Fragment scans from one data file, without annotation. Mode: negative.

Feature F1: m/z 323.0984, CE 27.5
Vs > 70 %: [59.0125, 71.0125]
S 30–70 %: [89.0231, 101.0232]
M 10–30 %: [73.0283, 85.0282, 113.0234, 119.0340, 125.0233]
W ≤ 10 %: [69.0334, 97.0283, 143.0341, 161.0439, 221.0665]

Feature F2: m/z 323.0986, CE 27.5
Vs > 70 %: [59.0126, 71.0126, 101.0232]
S 30–70 %: [73.0282, 85.0283, 89.0233]
M 10–30 %: [69.0333, 113.0234, 119.0338, 125.0233, 161.0448, 221.0663]
W ≤ 10 %: [97.0285, 99.0077]

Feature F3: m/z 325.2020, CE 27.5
Vs > 70 %: [209.1177]
S 30–70 %: [307.1914]
M 10–30 %: [153.0914, 171.1017, 325.2022]
W ≤ 10 %: [59.0125, 83.0490, 84.0204, 127.0756, 185.1175, 197.1179, 210.1212, 227.1284, 289.1813]

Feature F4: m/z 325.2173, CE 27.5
Vs > 70 %: [149.0963, 163.1120, 325.2176]
S 30–70 %: [183.0114]
W ≤ 10 %: [59.0125, 71.0125, 79.9562, 150.0996, 164.1153, 170.0034, 184.0189, 193.0707, 197.0266, 216.0093]

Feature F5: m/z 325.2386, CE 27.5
Vs > 70 %: [325.2386]
M 10–30 %: [59.0125, 183.0116, 193.0710, 195.1384, 293.2130]
W ≤ 10 %: [71.0126, 101.0234, 163.1121, 197.0274, 197.1177, 307.2274, 309.2086, 310.2146]

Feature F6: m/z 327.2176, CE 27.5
Vs > 70 %: [171.1018]
M 10–30 %: [125.0961, 327.2178]
W ≤ 10 %: [59.0125, 71.0125, 73.0282, 123.0804, 127.1117, 155.1069, 172.1049, 201.1129, 229.1436, 265.2174, 309.2067]

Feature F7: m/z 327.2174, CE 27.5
Vs > 70 %: [327.2174]
S 30–70 %: [171.1018]
M 10–30 %: [85.0282, 211.1333]
W ≤ 10 %: [57.0333, 69.0332, 97.0645, 137.0961, 183.1384, 201.1122, 221.1176, 229.1442, 239.1284, 291.1963]

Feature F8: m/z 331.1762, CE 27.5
Vs > 70 %: [59.0125, 71.0125]
S 30–70 %: [85.0283, 89.0232, 101.0232, 113.0233]
M 10–30 %: [73.0282, 83.0125, 119.0339, 161.0445, 301.1191]
W ≤ 10 %: [95.0125, 99.0076, 99.0440]

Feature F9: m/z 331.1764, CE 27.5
Vs > 70 %: [59.0125, 71.0125, 89.0232]
S 30–70 %: [101.0232, 113.0234]
M 10–30 %: [73.0283, 85.0282, 119.0340]
W ≤ 10 %: [58.0047, 72.9917, 83.0126, 95.0126, 99.0076, 161.0449]

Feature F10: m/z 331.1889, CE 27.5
Vs > 70 %: [222.0868]
S 30–70 %: [223.0943, 262.1183, 331.1890]
M 10–30 %: [71.0125, 97.0283, 193.0839, 261.1104]
W ≤ 10 %: [69.0334, 141.0910, 165.0161, 209.0786, 221.0791, 254.0770]

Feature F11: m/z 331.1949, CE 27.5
Vs > 70 %: [78.9846, 331.1945]
S 30–70 %: [63.9611]
W ≤ 10 %: [55.8954, 59.0124, 101.0228]

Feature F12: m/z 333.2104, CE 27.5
Vs > 70 %: [78.9846, 333.2105]
S 30–70 %: [63.9611]
W ≤ 10 %: [54.0306, 59.0126, 61.9869, 202.7683, 253.2180, 253.8704, 329.7974]

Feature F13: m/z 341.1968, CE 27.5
Vs > 70 %: [59.0125, 71.0125, 89.0232]
S 30–70 %: [101.0232, 119.0339, 171.1017, 179.0554]
M 10–30 %: [85.0282, 95.0489, 113.0232, 127.0758, 161.0449, 169.0861, 225.1126]

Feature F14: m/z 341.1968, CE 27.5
Vs > 70 %: [59.0125, 71.0125, 89.0232]
S 30–70 %: [101.0232, 119.0339, 171.1017, 179.0554]
M 10–30 %: [85.0282, 95.0489, 113.0232, 127.0758, 161.0449, 169.0861, 225.1126]

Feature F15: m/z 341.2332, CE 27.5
Vs > 70 %: [341.2330]
S 30–70 %: [59.0125, 71.0125, 89.0231, 171.1018]
M 10–30 %: [84.0205, 101.0232, 113.0233, 119.0339, 179.0551]
W ≤ 10 %: [97.0284, 193.1226, 211.1331, 225.1489]

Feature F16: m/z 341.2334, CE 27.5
Vs > 70 %: [171.1019, 341.2332]
M 10–30 %: [59.0126, 71.0125, 84.0205, 89.0232]
W ≤ 10 %: [97.0283, 99.0440, 101.0232, 113.0232, 119.0340, 119.0855, 172.1051, 179.0555]

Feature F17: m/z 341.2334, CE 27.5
Vs > 70 %: [341.2333]
M 10–30 %: [97.0648, 171.1020, 193.1230, 225.1494]
W ≤ 10 %: [59.0126, 69.0333, 71.0127, 84.0205, 89.0232, 97.0283, 211.1332, 243.1604, 291.1969]

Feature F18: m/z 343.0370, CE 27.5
Vs > 70 %: [59.0125, 201.0249]
W ≤ 10 %: [122.0707, 157.0346, 159.0144, 202.0261, 317.8520]

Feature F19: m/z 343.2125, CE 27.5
Vs > 70 %: [171.1017, 343.2124]
M 10–30 %: [201.1125]
W ≤ 10 %: [59.0125, 71.0125, 111.0804, 125.0959, 127.1117, 172.1050, 185.1177, 197.1179, 213.1126, 285.0393, 313.0355]

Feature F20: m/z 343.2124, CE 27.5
Vs > 70 %: [343.2122]
S 30–70 %: [171.1019]
M 10–30 %: [59.0125, 313.0358]
W ≤ 10 %: [69.9415, 71.0125, 85.0282, 111.0806, 121.0287, 185.1174, 201.1127, 211.1334, 270.0161, 285.0401]

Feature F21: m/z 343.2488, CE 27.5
Vs > 70 %: [343.2487]
M 10–30 %: [171.1018, 193.1228, 225.1490]
W ≤ 10 %: [59.0125, 69.0332, 99.0803, 121.1010, 125.0960, 211.1337, 243.1599, 293.2123, 313.0353, 328.0584]

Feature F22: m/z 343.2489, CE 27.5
Vs > 70 %: [343.2489]
S 30–70 %: [171.1018]
M 10–30 %: [313.0356]
W ≤ 10 %: [59.0126, 70.0526, 121.1014, 139.1121, 172.1047, 193.1225, 225.1492, 270.0166, 285.0417, 293.2128, 328.0584]

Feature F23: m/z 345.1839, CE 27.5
Vs > 70 %: [59.0127, 291.1975, 309.2084]
S 30–70 %: [61.9870, 69.9940, 90.9704, 143.0659, 161.0591, 171.1025, 209.7572]

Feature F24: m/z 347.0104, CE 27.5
Vs > 70 %: [126.9877]
S 30–70 %: [182.9777, 191.0191, 242.9998]
M 10–30 %: [72.9915, 85.0282, 87.0077, 111.0077, 125.0086, 168.9988, 200.9891]
W ≤ 10 %: [71.0127, 172.9927, 281.7527]

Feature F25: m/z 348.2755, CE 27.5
Vs > 70 %: [59.0125]
M 10–30 %: [71.0128, 89.0232, 96.9589]
W ≤ 10 %: [60.0156, 61.9871, 198.1586, 331.1316]

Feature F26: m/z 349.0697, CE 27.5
Vs > 70 %: [121.0285]
S 30–70 %: [71.0126]
M 10–30 %: [59.0126, 85.0283, 89.0233, 101.0233, 113.0235, 152.9951]
W ≤ 10 %: [73.0283, 78.9580, 119.0340, 136.0758, 161.0449, 349.0708]

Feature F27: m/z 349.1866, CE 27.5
Vs > 70 %: [59.0125, 71.0125, 101.0232]
S 30–70 %: [89.0232, 113.0233, 119.0339, 161.0447, 349.1866]
M 10–30 %: [73.0282, 85.0282, 179.0555, 187.1336]
W ≤ 10 %: [83.0127, 143.0343]

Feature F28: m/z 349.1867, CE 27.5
Vs > 70 %: [59.0125, 71.0125]
S 30–70 %: [89.0231, 101.0232, 113.0232]
M 10–30 %: [73.0282, 85.0282, 119.0339, 161.0445, 187.1331, 349.1870]
W ≤ 10 %: [83.0125, 95.0127, 179.0551]

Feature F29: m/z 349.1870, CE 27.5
Vs > 70 %: [59.0126, 71.0126, 121.0285]
S 30–70 %: [89.0232, 101.0233, 113.0235, 119.0340, 349.1870]
M 10–30 %: [73.0282, 85.0282, 152.9953, 161.0446, 179.0552, 187.1332]

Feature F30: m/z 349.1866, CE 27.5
Vs > 70 %: [59.0125, 71.0125, 89.0232]
S 30–70 %: [85.0282, 101.0232, 113.0234, 119.0339, 161.0447, 349.1854]
M 10–30 %: [73.0282, 187.1327]
W ≤ 10 %: [72.9919, 83.0126, 143.0341]

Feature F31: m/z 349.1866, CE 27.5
Vs > 70 %: [59.0125, 71.0125, 89.0231]
S 30–70 %: [101.0232, 113.0233, 119.0339, 161.0447, 349.1865]
M 10–30 %: [85.0282, 187.1331]
W ≤ 10 %: [73.0281, 143.0346, 159.0291, 179.0554]

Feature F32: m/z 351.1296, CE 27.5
Vs > 70 %: [101.0595, 351.1290]
S 30–70 %: [59.0125, 85.0647, 113.0233]
M 10–30 %: [71.0125, 85.0282, 99.0074, 148.0393, 249.0602]
W ≤ 10 %: [75.0074, 113.0594, 115.0388, 161.0445]

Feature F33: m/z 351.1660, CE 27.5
Vs > 70 %: [59.0125]
S 30–70 %: [96.9588]
W ≤ 10 %: [62.9002, 71.0125, 116.9268, 204.8259]

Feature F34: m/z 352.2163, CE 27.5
Vs > 70 %: [96.9589, 352.2160]
M 10–30 %: [79.9560]
W ≤ 10 %: [59.0125, 61.9868, 71.0125, 85.0282, 95.9510, 152.0011, 173.0446, 191.0553, 215.7589, 300.0079, 308.1915]

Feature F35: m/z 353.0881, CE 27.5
Vs > 70 %: [162.0314, 177.0550, 217.0870, 219.0655]
S 30–70 %: [59.0126, 99.0076, 173.0605, 188.0473, 204.0419, 221.0817, 235.0608, 249.0768, 251.0559, 293.0677]

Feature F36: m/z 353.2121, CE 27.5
Vs > 70 %: [163.1119, 353.2106]
S 30–70 %: [177.0913]
M 10–30 %: [96.9588]
W ≤ 10 %: [59.0125, 79.9562, 122.9745, 164.1155, 178.0945, 191.0551]

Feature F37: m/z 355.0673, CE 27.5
Vs > 70 %: [85.0283]
M 10–30 %: [57.0333, 191.0191, 209.0299]
W ≤ 10 %: [59.0126, 71.0126, 84.0206, 86.0316, 111.0078, 119.0492, 129.0185, 134.0367, 147.0289, 193.0512]

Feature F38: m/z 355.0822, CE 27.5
Vs > 70 %: [121.0284, 311.0924]
S 30–70 %: [355.0825]
M 10–30 %: [119.0492]
W ≤ 10 %: [59.0124, 61.9867, 71.0128, 85.0282, 122.0318, 163.0388, 181.0642, 225.0550, 240.8196, 312.0965]

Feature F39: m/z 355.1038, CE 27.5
Vs > 70 %: [175.0393]
S 30–70 %: [160.0158]
M 10–30 %: [59.0126, 132.0207, 134.0364, 193.0502]
W ≤ 10 %: [71.0126, 89.0230, 151.0390, 176.0443, 217.0500, 235.0601, 295.0820, 355.1046]

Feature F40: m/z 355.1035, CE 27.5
Vs > 70 %: [134.0364, 193.0500]
S 30–70 %: [178.0263]
M 10–30 %: [59.0125, 137.0234, 149.0599, 209.0318]
W ≤ 10 %: [85.0284, 87.0077, 108.9029, 139.1761, 147.8496, 194.0547, 245.1756]

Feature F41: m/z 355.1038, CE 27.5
Vs > 70 %: [175.0394, 193.0501]
S 30–70 %: [134.0365, 160.0159]
M 10–30 %: [132.0209, 149.0601, 178.0266]
W ≤ 10 %: [59.0126, 71.0124, 137.0234, 161.0195, 176.0434, 194.0535, 217.0499]

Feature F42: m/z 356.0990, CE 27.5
Vs > 70 %: [106.0651]
S 30–70 %: [150.0552]
M 10–30 %: [194.0453]
W ≤ 10 %: [59.0125, 71.0125, 107.0685, 108.0809, 113.0234, 151.0586, 164.0706, 192.0660, 236.0556, 296.0779, 356.0992]

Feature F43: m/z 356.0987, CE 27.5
Vs > 70 %: [106.0651]
S 30–70 %: [150.0551, 194.0452]
M 10–30 %: [164.0708]
W ≤ 10 %: [59.0125, 71.0124, 107.0682, 108.0807, 113.0231, 151.0585, 192.0660, 236.0560, 296.0789, 356.0979]

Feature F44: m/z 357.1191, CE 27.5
Vs > 70 %: [123.0441, 153.0549]
W ≤ 10 %: [67.0197, 87.8833, 124.0475, 151.0392, 154.0582, 247.8646]

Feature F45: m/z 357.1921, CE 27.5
Vs > 70 %: [59.0125, 121.0285]
W ≤ 10 %: [60.0159, 71.0125, 85.0283, 101.0236, 122.0320, 161.0447, 165.0183, 180.0570, 181.0650, 225.0551, 313.0722, 342.0742]

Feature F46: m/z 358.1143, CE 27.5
Vs > 70 %: [108.0807, 152.0708]
S 30–70 %: [196.0608]
M 10–30 %: [166.0864]
W ≤ 10 %: [59.0125, 109.0841, 120.0808, 153.0746, 194.0818, 197.0641, 238.0711, 298.0923, 317.1967, 358.1141]

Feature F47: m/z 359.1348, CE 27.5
Vs > 70 %: [153.0912, 197.0814]
M 10–30 %: [59.0125, 71.0125, 101.0234, 317.1973]
W ≤ 10 %: [85.0283, 89.0231, 113.0233, 135.0805, 149.0237, 154.0944, 198.0838, 299.1861]

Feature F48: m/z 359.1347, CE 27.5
Vs > 70 %: [153.0912, 197.0812]
M 10–30 %: [59.0125, 71.0125]
W ≤ 10 %: [85.0281, 89.0231, 101.0231, 113.0232, 119.0337, 135.0802, 154.0947, 198.0844, 299.1851, 317.1958]

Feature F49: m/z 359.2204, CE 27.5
Vs > 70 %: [277.2171]
M 10–30 %: [59.0125, 359.2206]
W ≤ 10 %: [278.2199, 329.0307]

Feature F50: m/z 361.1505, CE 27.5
Vs > 70 %: [155.1068, 199.0969]
M 10–30 %: [137.0962]
W ≤ 10 %: [59.0125, 71.0125, 73.0282, 85.0284, 87.0440, 113.0231, 135.0807, 156.1102, 200.1006, 241.1082, 319.2117]

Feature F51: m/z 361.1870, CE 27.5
Vs > 70 %: [361.1868]
M 10–30 %: [59.0126, 71.0126]
W ≤ 10 %: [55.0176, 72.9918, 73.0282, 83.0126, 85.0283, 87.0074, 89.0232, 99.0075, 101.0232, 113.0232, 199.1334]

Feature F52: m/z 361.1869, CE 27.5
Vs > 70 %: [361.1867]
M 10–30 %: [59.0125, 71.0126, 199.1333]
W ≤ 10 %: [55.0175, 57.0331, 73.0284, 83.0125, 85.0282, 89.0231, 101.0232, 113.0234, 319.2122, 343.1759]

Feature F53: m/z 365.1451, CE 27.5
Vs > 70 %: [57.0332, 59.0125, 99.0440]
S 30–70 %: [71.0126, 101.0230]
M 10–30 %: [61.9869, 85.0281, 89.0230, 113.0231, 125.0236, 161.0453, 221.1031]
W ≤ 10 %: [99.0078, 243.9385]

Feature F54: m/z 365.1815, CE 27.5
Vs > 70 %: [365.1813]
S 30–70 %: [59.0125, 203.1284]
M 10–30 %: [71.0125, 89.0231, 101.0230, 157.1225]
W ≤ 10 %: [72.9922, 83.0127, 85.0283, 96.9589, 113.0232, 119.0337, 127.1117]

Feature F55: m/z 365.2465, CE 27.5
Vs > 70 %: [59.0125]
S 30–70 %: [58.3116, 59.6804, 71.5330, 160.7320, 183.4878, 193.7168, 253.1735]

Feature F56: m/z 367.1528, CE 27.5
Vs > 70 %: [205.1227]
M 10–30 %: [163.1121, 175.1120]
W ≤ 10 %: [59.0125, 71.0126, 85.0283, 99.0077, 121.0650, 129.0181, 131.0339, 134.0365, 187.1121, 193.0501, 206.1256]

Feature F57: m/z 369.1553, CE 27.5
Vs > 70 %: [164.0834]
M 10–30 %: [149.0598, 165.0910]
W ≤ 10 %: [59.0125, 71.0126, 85.0282, 111.0442, 113.0237, 122.0361, 134.0364, 135.0804, 151.0755, 164.0475, 179.0708]

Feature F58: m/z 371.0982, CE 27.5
Vs > 70 %: [121.0284]
S 30–70 %: [150.0312, 165.0547, 371.0981]
M 10–30 %: [59.0125, 71.0126, 75.0075, 85.0282, 113.0233, 249.0616]
W ≤ 10 %: [87.0074, 95.0127, 99.0076, 149.0233]

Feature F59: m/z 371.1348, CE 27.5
Vs > 70 %: [59.0125]
S 30–70 %: [121.0285]
M 10–30 %: [249.0614]
W ≤ 10 %: [71.0124, 72.9919, 75.0074, 85.0284, 87.0076, 87.0551, 89.0233, 99.0076, 101.0229, 113.0233, 130.0864]

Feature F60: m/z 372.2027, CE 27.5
Vs > 70 %: [61.9870]
S 30–70 %: [59.0125]
M 10–30 %: [71.5371, 71.5407, 84.5867, 86.6384, 191.4983]

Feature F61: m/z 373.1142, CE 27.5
Vs > 70 %: [59.0125]
S 30–70 %: [151.0392]
W ≤ 10 %: [71.0125, 73.0281, 91.0175, 93.0333, 101.0234, 119.0132, 121.0282, 130.0859, 137.0233, 152.0423, 161.0451, 315.2061]

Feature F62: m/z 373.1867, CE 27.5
Vs > 70 %: [59.0125]
W ≤ 10 %: [60.0158, 71.0126, 73.0281, 85.0283, 89.0231, 101.0232, 113.0234]

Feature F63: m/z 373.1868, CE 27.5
Vs > 70 %: [59.0125]
W ≤ 10 %: [60.0159, 71.0126, 73.0282, 85.0283, 89.0232, 101.0232, 113.0234, 161.0448, 331.1759]

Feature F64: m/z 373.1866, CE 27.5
Vs > 70 %: [59.0125]
W ≤ 10 %: [60.0159, 71.0125, 73.0282, 83.0128, 85.0283, 89.0231, 101.0232, 113.0233, 119.0341, 161.0445, 331.1759]

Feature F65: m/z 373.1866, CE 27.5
Vs > 70 %: [59.0125]
M 10–30 %: [71.0125, 73.0281, 89.0231, 101.0232]
W ≤ 10 %: [72.9918, 83.0125, 85.0281, 113.0232, 119.0340, 143.0342, 161.0448, 179.0553, 331.1764]

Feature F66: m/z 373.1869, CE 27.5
Vs > 70 %: [59.0125]
M 10–30 %: [71.0125]
W ≤ 10 %: [73.0282, 83.0127, 85.0282, 89.0231, 95.0127, 99.0078, 101.0232, 113.0234, 119.0340, 161.0446, 331.1764]

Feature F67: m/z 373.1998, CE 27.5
Vs > 70 %: [291.1967]
M 10–30 %: [59.0126, 165.1277, 247.2066, 292.2001, 313.1788, 373.1999]
W ≤ 10 %: [93.0333, 150.1040, 163.1120, 166.1311, 244.1078, 273.1865, 314.1825]

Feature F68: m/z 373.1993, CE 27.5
Vs > 70 %: [313.1785]
S 30–70 %: [291.1967]
M 10–30 %: [59.0125, 121.1013, 185.1175, 314.1817]
W ≤ 10 %: [57.0331, 93.0334, 125.0961, 197.1173, 207.0990, 245.1909, 292.1999, 311.1631]

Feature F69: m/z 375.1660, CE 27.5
Vs > 70 %: [59.0125]
S 30–70 %: [71.0125, 89.0232, 151.1118, 195.1020]
M 10–30 %: [101.0232, 113.0234, 119.0338, 213.1128]
W ≤ 10 %: [72.9917, 85.0283, 107.0490, 177.0909, 193.1225]

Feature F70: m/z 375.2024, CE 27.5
Vs > 70 %: [59.0125]
W ≤ 10 %: [60.0159, 61.9870, 71.0124, 73.0281, 101.0233, 113.0232, 161.0447, 217.0024, 265.2886, 368.9495]

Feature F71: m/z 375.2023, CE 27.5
Vs > 70 %: [59.0125]
W ≤ 10 %: [60.0158, 71.0126, 85.0285, 101.0236, 113.0234, 161.0446]

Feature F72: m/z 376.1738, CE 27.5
Vs > 70 %: [61.9870]
W ≤ 10 %: [59.0125, 291.1976, 376.1736]

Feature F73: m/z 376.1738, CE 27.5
Vs > 70 %: [61.9870]
W ≤ 10 %: [376.1759]

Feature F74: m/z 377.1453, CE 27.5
Vs > 70 %: [57.0332, 59.0125, 99.0440]
S 30–70 %: [101.0232, 233.1026]
M 10–30 %: [71.0125, 85.0283, 113.0234, 125.0233]
W ≤ 10 %: [73.0282, 83.0124, 89.0232, 99.0075, 161.0445]

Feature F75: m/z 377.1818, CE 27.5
Vs > 70 %: [377.1819]
S 30–70 %: [59.0125, 71.0126, 101.0234]
M 10–30 %: [73.0282, 85.0282, 89.0231, 113.0231, 113.0594, 116.0491, 205.0374, 345.1085]
W ≤ 10 %: [87.0073, 161.0461]

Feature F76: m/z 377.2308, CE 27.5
Vs > 70 %: [295.2277]
S 30–70 %: [171.1018, 277.2170, 317.2099]
M 10–30 %: [59.0125, 296.2317, 377.2285]
W ≤ 10 %: [61.9870, 172.1047, 249.2215, 278.2195, 318.2127, 341.1078, 361.1987]

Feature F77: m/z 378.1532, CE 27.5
Vs > 70 %: [61.9870]
S 30–70 %: [220.1463, 221.1541, 236.1049, 378.1531]
W ≤ 10 %: [71.0124, 101.9797, 192.1152, 222.1572, 237.1100, 275.1649, 293.1759, 305.1245, 360.1417]

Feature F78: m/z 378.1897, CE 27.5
Vs > 70 %: [61.9870]
W ≤ 10 %: [59.0125, 341.0986, 378.1892]

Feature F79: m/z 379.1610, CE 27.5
Vs > 70 %: [57.0333, 59.0125, 99.0440]
S 30–70 %: [101.0232, 235.1183]
M 10–30 %: [71.0125, 125.0235]
W ≤ 10 %: [73.0283, 85.0283, 113.0235, 155.1069, 161.0449, 217.1080, 379.1570]

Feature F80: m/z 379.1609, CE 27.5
Vs > 70 %: [57.0332, 59.0125]
S 30–70 %: [99.0440, 101.0232, 235.1183]
M 10–30 %: [69.0333, 71.0126, 99.0076, 125.0234, 185.0083]
W ≤ 10 %: [73.0283, 85.0282, 113.0233, 161.0445]

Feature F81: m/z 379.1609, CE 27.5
Vs > 70 %: [57.0332, 59.0125, 99.0440]
S 30–70 %: [101.0232, 235.1181]
M 10–30 %: [71.0125, 125.0233]
W ≤ 10 %: [69.0333, 73.0282, 85.0284, 99.0072, 113.0233, 161.0444, 217.1070]

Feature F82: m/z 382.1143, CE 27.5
Vs > 70 %: [158.0603]
S 30–70 %: [202.0503, 382.1142]
M 10–30 %: [59.0125, 75.0074, 87.0074, 132.0444, 249.0621]
W ≤ 10 %: [71.0126, 89.0231, 101.0234, 130.0652, 220.0608, 237.0615]

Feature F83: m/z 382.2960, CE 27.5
Vs > 70 %: [59.0125]
W ≤ 10 %: [61.9871, 71.0124, 73.0282, 87.0076, 101.0226, 111.8671, 113.0233, 195.0559, 245.8621, 341.1079]

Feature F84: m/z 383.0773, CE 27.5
Vs > 70 %: [121.0284]
M 10–30 %: [59.0125, 191.0340, 295.0609, 311.0926, 313.0716, 339.0872, 383.0779]
W ≤ 10 %: [61.9870, 71.0125, 89.0231, 101.0232, 113.0232, 225.0548]

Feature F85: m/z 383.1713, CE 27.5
Vs > 70 %: [203.1071, 383.1709]
S 30–70 %: [59.0125, 71.0125, 101.0232, 137.0963, 163.1120]
M 10–30 %: [73.0282, 85.0282, 113.0233, 221.1177, 365.1602]
W ≤ 10 %: [89.0232, 187.0757]

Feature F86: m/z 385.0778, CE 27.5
Vs > 70 %: [85.0282]
M 10–30 %: [57.0333, 191.0191, 209.0295, 223.0610]
W ≤ 10 %: [59.0124, 71.0125, 83.0126, 129.0185, 134.0361, 147.0291, 149.0236, 164.0471, 208.0369]

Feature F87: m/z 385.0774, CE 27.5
Vs > 70 %: [85.0282]
M 10–30 %: [57.0332, 59.0125, 191.0190, 209.0296]
W ≤ 10 %: [55.0177, 71.0125, 72.9918, 83.0127, 84.0202, 129.0185, 134.0362, 147.0289, 149.0233]

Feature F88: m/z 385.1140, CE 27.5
Vs > 70 %: [121.0284]
M 10–30 %: [71.0125, 137.0963, 263.0771, 385.1141]
W ≤ 10 %: [59.0125, 68.9967, 73.0282, 85.0282, 89.0232, 111.0078, 113.0233, 122.0318, 205.1231]

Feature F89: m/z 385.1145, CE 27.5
Vs > 70 %: [223.0608]
S 30–70 %: [149.0236, 164.0472]
M 10–30 %: [85.0283, 179.0708, 193.0138, 208.0373, 209.0293]
W ≤ 10 %: [59.0126, 71.0126, 121.0284, 163.0398, 191.0185, 224.0651]

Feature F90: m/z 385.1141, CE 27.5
Vs > 70 %: [223.0607]
S 30–70 %: [149.0234, 208.0371]
M 10–30 %: [164.0470, 179.0706, 193.0136]
W ≤ 10 %: [59.0124, 71.0123, 121.0285, 135.0442, 152.0107, 163.0395, 209.0409, 224.0642]

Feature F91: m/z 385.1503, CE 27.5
Vs > 70 %: [59.0125]
M 10–30 %: [69.0332, 71.0125, 89.0231, 101.0233]
W ≤ 10 %: [73.0280, 85.0282, 97.0281, 99.0077, 113.0233, 119.0338, 121.0283, 185.0084, 205.1229]

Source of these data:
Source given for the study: Opuntia dillenii
Acquired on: Q Exactive
Dataset: Reference metabolome of Opuntia dillenii, several tissues, redundant spectra removed
